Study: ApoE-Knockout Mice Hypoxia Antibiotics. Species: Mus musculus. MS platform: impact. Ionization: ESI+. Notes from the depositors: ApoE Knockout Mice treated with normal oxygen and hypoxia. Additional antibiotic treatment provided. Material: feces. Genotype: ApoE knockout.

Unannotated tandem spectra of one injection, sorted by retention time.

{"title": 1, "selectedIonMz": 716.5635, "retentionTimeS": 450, "msms": [[97.028, 34], [133.088, 40], [135.115, 55], [146.983, 65], [184.073, 399], [194.090, 34], [252.268, 239], [253.276, 70], [264.268, 999], [265.270, 276], [272.258, 111], [282.275, 72], [444.329, 35], [472.483, 37], [506.493, 116], [507.497, 50], [518.492, 240], [519.492, 102], [520.511, 62], [522.502, 34], [531.438, 32], [536.501, 113], [537.509, 76], [538.518, 37], [544.664, 34], [656.440, 44], [698.548, 36], [700.985, 34]]}

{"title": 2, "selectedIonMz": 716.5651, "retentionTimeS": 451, "msms": [[79.053, 36], [81.070, 36], [146.983, 37], [149.135, 41], [184.073, 490], [185.073, 31], [211.209, 30], [247.242, 49], [252.269, 263], [253.270, 43], [264.269, 999], [265.271, 142], [266.274, 31], [272.256, 59], [282.278, 140], [506.494, 45], [507.498, 30], [518.493, 177], [519.496, 74], [520.511, 39], [531.436, 31], [536.498, 67], [537.505, 48], [577.041, 21], [577.514, 25], [698.558, 54], [699.569, 22], [716.568, 23]]}

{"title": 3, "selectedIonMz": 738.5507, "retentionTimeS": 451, "msms": [[97.068, 21], [99.044, 22], [107.087, 28], [111.115, 23], [126.002, 23], [143.091, 30], [146.979, 53], [184.072, 146], [185.116, 23], [194.126, 30], [280.299, 24], [283.187, 22], [291.231, 22], [305.120, 23], [313.282, 21], [451.300, 21], [484.329, 21], [537.840, 24], [555.504, 21], [557.449, 24], [558.466, 27], [560.490, 21], [599.499, 31], [652.794, 24], [681.449, 23], [682.448, 22], [728.777, 21], [738.547, 999]]}

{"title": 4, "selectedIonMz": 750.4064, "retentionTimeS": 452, "msms": [[89.025, 42], [98.983, 46], [105.067, 36], [146.982, 103], [184.073, 948], [185.075, 77], [186.073, 56], [187.151, 42], [233.186, 46], [258.191, 38], [288.168, 46], [319.182, 37], [409.769, 43], [433.280, 38], [547.477, 71], [569.445, 67], [570.456, 37], [693.358, 60], [709.382, 999], [710.243, 38], [710.383, 450], [711.244, 48], [711.302, 55], [711.380, 511], [712.388, 179], [714.494, 42], [746.560, 42], [748.574, 40]]}

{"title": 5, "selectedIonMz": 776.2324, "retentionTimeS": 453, "msms": [[146.982, 306], [149.044, 96], [167.053, 121], [184.073, 782], [223.064, 372], [224.064, 106], [225.044, 204], [281.053, 124], [285.011, 183], [297.081, 110], [299.061, 545], [300.063, 211], [341.012, 95], [342.020, 81], [355.070, 999], [356.071, 330], [357.067, 202], [359.028, 616], [360.029, 89], [371.101, 283], [372.101, 146], [373.085, 156], [429.086, 197], [430.089, 84], [431.090, 84], [445.117, 86], [595.468, 176], [719.470, 117]]}

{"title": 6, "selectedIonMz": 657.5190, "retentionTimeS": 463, "msms": [[164.990, 64], [165.090, 412], [166.093, 46], [179.113, 60], [183.152, 39], [184.072, 60], [229.155, 999], [230.083, 43], [230.152, 101], [231.170, 45], [232.168, 58], [236.242, 70], [257.217, 72], [298.260, 43], [308.248, 62], [400.332, 58], [586.526, 141], [587.516, 83], [588.513, 39], [613.855, 66], [655.412, 64], [655.490, 70]]}

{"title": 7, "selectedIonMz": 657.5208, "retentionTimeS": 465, "msms": [[95.083, 61], [162.104, 57], [165.090, 282], [173.098, 61], [174.156, 57], [177.172, 64], [204.102, 49], [229.156, 999], [230.135, 55], [231.173, 47], [241.156, 62], [253.152, 62], [554.875, 62], [586.401, 68], [586.512, 93], [587.521, 106], [588.528, 45], [655.425, 42], [657.518, 68]]}
